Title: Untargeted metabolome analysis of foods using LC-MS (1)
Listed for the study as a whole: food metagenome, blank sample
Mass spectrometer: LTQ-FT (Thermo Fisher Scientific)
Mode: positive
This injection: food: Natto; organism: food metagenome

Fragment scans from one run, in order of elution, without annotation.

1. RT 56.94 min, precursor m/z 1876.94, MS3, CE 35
#mz;rel_int
866.3964;6
1641.3068;4
1674.6089;5
1680.7321;39
1741.8506;5
1765.9830;4
1769.7626;100
1816.9498;6
1839.4738;8
1853.2388;47
1855.8490;7
1861.1737;59
1869.6406;16
1873.5804;12

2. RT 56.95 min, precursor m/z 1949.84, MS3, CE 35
#mz;rel_int
1862.4600;5
1866.0205;5
1889.6836;15
1912.1560;6
1919.6682;4
1922.4612;100
1927.8455;6
1934.4075;4
1935.8547;5
1939.3521;13
1940.4321;5
1941.9607;12

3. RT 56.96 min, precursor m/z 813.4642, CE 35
#mz;rel_int
299.2534;6
381.2858;5
397.1257;5
409.4398;6
421.4402;48
439.3855;62
457.3566;99
579.3950;30
597.3414;87
615.4208;100
632.9880;21
787.6011;7
794.8435;8

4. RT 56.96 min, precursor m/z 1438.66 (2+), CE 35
#mz;rel_int
1703.4496;5
1813.8300;4
1839.8102;33
1911.0128;19
1915.5067;8
1917.3744;5
1928.0057;16
1930.6613;6
1939.6892;16
1946.1653;16
1948.0295;8
1962.4132;100
1969.0568;11
1976.5150;18
1977.3567;13
1980.5159;9
1987.6520;38
1988.9978;5
1994.8405;28
1995.8048;14
1998.2366;10
1999.5631;54

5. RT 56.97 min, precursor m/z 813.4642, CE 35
#mz;rel_int
404.4672;9
408.4164;13
409.2882;13
421.2432;25
422.3928;43
439.4307;37
440.3276;43
457.3054;54
458.1960;36
476.4356;10
552.2390;25
570.3897;11
572.3930;11
579.3974;16
580.5938;25
586.2233;14
597.4135;35
598.4941;100
615.3336;41
616.2261;66
625.2322;10
626.6027;9
633.3535;10
634.1950;36
637.5418;15
649.2005;28
655.5588;10
665.3812;7
682.7608;30
683.4912;38
698.9077;7
699.5106;32
701.8041;9
709.2940;8
748.2714;16
796.6991;14

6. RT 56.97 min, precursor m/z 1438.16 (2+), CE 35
#mz;rel_int
1175.6072;4
1826.2992;11
1849.8645;4
1876.7369;19
1909.8353;51
1929.3480;7
1935.9559;8
1937.5314;5
1941.0901;24
1947.9423;9
1948.7792;100
1949.4944;4
1954.7546;24
1955.4825;11
1964.0999;6
1967.8152;7
1972.0829;31
1975.2419;44
1977.8767;17
1980.0162;8
1983.0012;17
1983.6044;11
1984.5863;8
1988.1823;9
1989.8978;7
1992.7821;5
1994.7903;6
1997.7040;7
1998.4447;26
1999.4178;89

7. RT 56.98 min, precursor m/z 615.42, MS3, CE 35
#mz;rel_int
313.4630;4
350.5031;9
381.2229;8
395.5340;8
403.2343;11
415.4445;9
439.5787;7
569.4702;4
579.3438;54
597.3331;100

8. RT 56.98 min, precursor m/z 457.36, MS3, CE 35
#mz;rel_int
207.2043;5
299.4620;14
307.2088;6
313.2190;11
329.4349;5
381.3780;43
391.7295;7
409.5898;11
421.4003;34
438.8642;12
439.5132;100

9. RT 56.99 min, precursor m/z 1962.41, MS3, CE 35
#mz;rel_int
1806.0176;6
1820.3176;39
1824.8743;41
1826.1787;5
1829.0239;5
1838.1790;7
1869.6216;16
1870.8818;10
1880.4871;5
1882.1448;100
1888.8237;8
1890.3054;69
1890.9434;5
1893.9976;10
1897.9214;13
1906.1501;21
1907.1418;13
1920.5730;9
1932.0198;5
1938.1624;16
1945.0623;32
1947.2192;35
1950.6460;19
1953.4929;11

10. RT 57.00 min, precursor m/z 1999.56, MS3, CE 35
#mz;rel_int
1839.7170;4
1890.5515;59
1903.3276;11
1921.6531;10
1934.2190;20
1955.8730;5
1959.2598;8
1960.7156;100
1963.5095;24
1968.0723;4
1980.5007;43
1983.6309;4
1986.0603;19
1988.0195;20
1992.4038;49
1993.3860;10
1994.5896;99

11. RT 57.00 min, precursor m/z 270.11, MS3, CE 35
#mz;rel_int
152.0078;9
242.0032;100

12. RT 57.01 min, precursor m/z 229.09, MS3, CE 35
#mz;rel_int
168.9622;9
197.0617;100
201.0269;7
214.1568;36

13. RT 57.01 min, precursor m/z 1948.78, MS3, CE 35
#mz;rel_int
1700.6389;14
1797.6995;5
1808.1931;5
1866.3611;6
1880.6035;4
1884.9902;4
1890.1926;14
1899.1223;6
1915.4631;70
1916.9680;12
1919.5581;22
1921.3430;23
1922.8811;27
1931.0344;31
1936.8823;100
1944.8193;9

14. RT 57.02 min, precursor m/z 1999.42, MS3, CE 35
#mz;rel_int
1888.1880;16
1897.9878;100
1917.9504;63
1929.3362;20
1931.4587;24
1934.0491;4
1937.0469;34
1945.1780;10
1946.8577;5
1952.6882;25
1953.4309;8
1959.0667;6
1961.3367;5
1962.0530;6
1963.6479;39
1981.7737;12
1985.2666;5
1987.4792;8
1988.7952;7
1994.5056;52

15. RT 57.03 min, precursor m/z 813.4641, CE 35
#mz;rel_int
381.3595;4
421.4072;30
439.3489;65
457.3704;62
579.2820;24
597.4017;63
615.3227;100
633.0252;14
650.8795;5
803.8354;6

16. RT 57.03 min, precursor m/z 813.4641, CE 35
#mz;rel_int
421.3531;18
422.3688;38
439.4635;58
440.4322;16
457.4056;48
458.3166;29
473.2026;10
552.4271;9
558.4860;14
570.2416;29
579.5893;11
580.3995;16
582.3756;10
586.3943;17
596.9057;28
597.7298;19
598.4389;77
615.3170;64
616.2766;58
633.1652;18
634.1570;38
638.3729;13
648.4960;12
649.7443;20
676.0667;13
682.0123;20
683.3709;100
693.0317;9
697.4198;10
699.3700;11
734.4016;10
742.5695;7
796.0067;10
797.0037;31
801.2690;8
805.5930;9

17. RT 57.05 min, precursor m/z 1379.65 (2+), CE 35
#mz;rel_int
1360.4985;9
1755.3890;9
1787.7281;5
1846.8757;5
1851.2440;5
1877.7474;9
1882.4835;4
1894.2981;11
1916.0261;11
1939.3427;5
1941.7394;5
1945.4099;56
1954.1349;16
1958.3195;8
1959.3690;6
1960.8470;29
1964.8668;100
1974.9149;13
1978.4172;11
1981.2316;8
1983.7214;27
1991.6985;21
1992.8402;11
1993.6198;16
1994.2416;10
1995.0940;55
1995.9464;14
1996.8575;41
1997.6444;30

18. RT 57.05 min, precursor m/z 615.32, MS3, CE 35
#mz;rel_int
157.1312;20
212.9597;19
259.0164;10
281.1640;22
351.2454;16
365.1656;53
402.9361;8
421.3729;53
561.1110;28
579.4543;100
597.4050;84
598.0228;14

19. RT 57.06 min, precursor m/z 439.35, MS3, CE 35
#mz;rel_int
157.2698;10
170.9798;11
186.9317;5
189.0086;12
193.0755;8
199.2516;7
201.3925;12
202.9804;7
205.1272;14
207.2495;6
213.0127;40
217.3443;4
233.0991;14
237.2609;13
243.3662;12
255.2914;21
267.1735;18
285.3634;10
299.1104;9
381.3257;4
409.2272;7
421.4686;100

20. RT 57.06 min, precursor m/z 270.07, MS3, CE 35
#mz;rel_int
151.8801;7
213.9417;7
242.0313;100

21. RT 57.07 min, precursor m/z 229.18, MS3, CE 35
#mz;rel_int
169.1217;15
183.3701;6
196.1775;9
197.1942;100
201.2513;7
211.1970;12
214.2891;13

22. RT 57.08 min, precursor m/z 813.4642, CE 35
#mz;rel_int
381.1927;7
403.4223;5
409.3736;11
421.3213;41
439.3776;70
457.3167;100
579.5032;33
597.4195;82
614.5735;7
615.2338;96
632.5087;5
633.1994;24
681.5558;5
795.2834;5

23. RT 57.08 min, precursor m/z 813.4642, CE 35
#mz;rel_int
297.2751;11
411.9104;26
421.1505;32
439.3370;49
441.4150;18
443.3842;14
457.3069;100
471.3287;21
473.2800;37
474.3973;14
483.1249;25
485.3942;23
489.3923;12
521.0397;30
536.4189;19
570.4849;94
583.6331;20
586.5156;21
596.2085;33
598.4763;24
633.6270;50
641.7763;24
665.6138;59
668.1647;12
681.4452;13
683.5466;68
700.6032;27
701.3419;34
713.8580;20
747.5594;17
757.5121;15
779.5090;14
786.2753;15
796.6284;76
804.7960;30
805.4416;11

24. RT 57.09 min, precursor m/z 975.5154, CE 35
#mz;rel_int
344.0274;32
431.1017;30
455.3319;38
492.6545;35
511.5186;28
522.1039;32
532.3782;32
620.4974;47
628.5375;28
640.1729;37
641.5546;48
650.1547;34
667.4407;27
688.4103;29
713.5912;49
731.5501;60
742.5937;43
752.5436;36
788.1954;30
809.9554;34
812.9647;73
816.4783;52
826.7220;46
843.9178;47
844.6686;50
861.6385;42
862.3776;30
889.0407;38
904.7820;81
905.5014;100
907.9658;46
909.4357;28
929.8246;60
957.0696;53
961.6284;35
967.9219;54

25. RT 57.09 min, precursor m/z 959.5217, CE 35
#mz;rel_int
338.1047;18
445.4406;20
448.2764;20
473.6873;38
503.2687;14
508.4122;21
535.3707;13
552.4493;15
598.5332;22
600.2349;28
685.4697;38
700.7278;16
704.5350;30
754.7460;27
767.7470;40
768.4374;18
774.1498;20
784.5750;29
814.8500;81
830.3190;31
846.3144;39
847.4078;34
848.0728;15
871.5785;20
872.5589;17
880.6121;20
886.6953;38
898.8330;16
901.7277;18
918.5714;16
923.8491;22
928.8265;28
942.4175;100
944.4904;28
946.2936;43
948.8484;59

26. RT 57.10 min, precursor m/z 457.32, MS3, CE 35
#mz;rel_int
151.1550;6
175.0388;4
191.1534;8
195.0583;4
203.2029;7
221.4008;15
225.4417;23
257.8649;9
345.4310;5
370.3198;4
421.5203;34
439.4097;100

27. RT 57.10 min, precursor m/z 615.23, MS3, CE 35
#mz;rel_int
351.3550;8
397.0225;5
423.5477;8
439.5524;10
467.7643;8
579.3743;11
597.3555;100

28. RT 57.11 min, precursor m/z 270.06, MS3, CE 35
#mz;rel_int
151.9750;13
213.9790;6
241.0268;6
242.0401;100

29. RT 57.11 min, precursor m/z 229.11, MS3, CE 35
#mz;rel_int
169.0388;25
196.9610;100
197.9079;7
211.2080;5
214.1828;21

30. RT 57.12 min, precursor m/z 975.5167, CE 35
#mz;rel_int
357.1578;11
365.3890;9
383.2725;49
415.2477;9
439.2234;9
492.5395;10
541.2030;34
545.5474;10
554.1352;23
571.4214;24
621.5163;26
638.6635;34
680.4540;19
694.4433;28
729.5380;15
731.1062;36
732.5893;21
745.9254;27
771.6755;10
797.0688;18
798.4142;22
810.4498;18
813.0186;37
816.1237;9
842.0801;19
843.4292;16
844.3199;100
855.6370;11
860.1553;36
861.5851;11
871.1017;31
909.5280;12
940.8183;13
956.5185;12
957.5473;79
958.2877;38
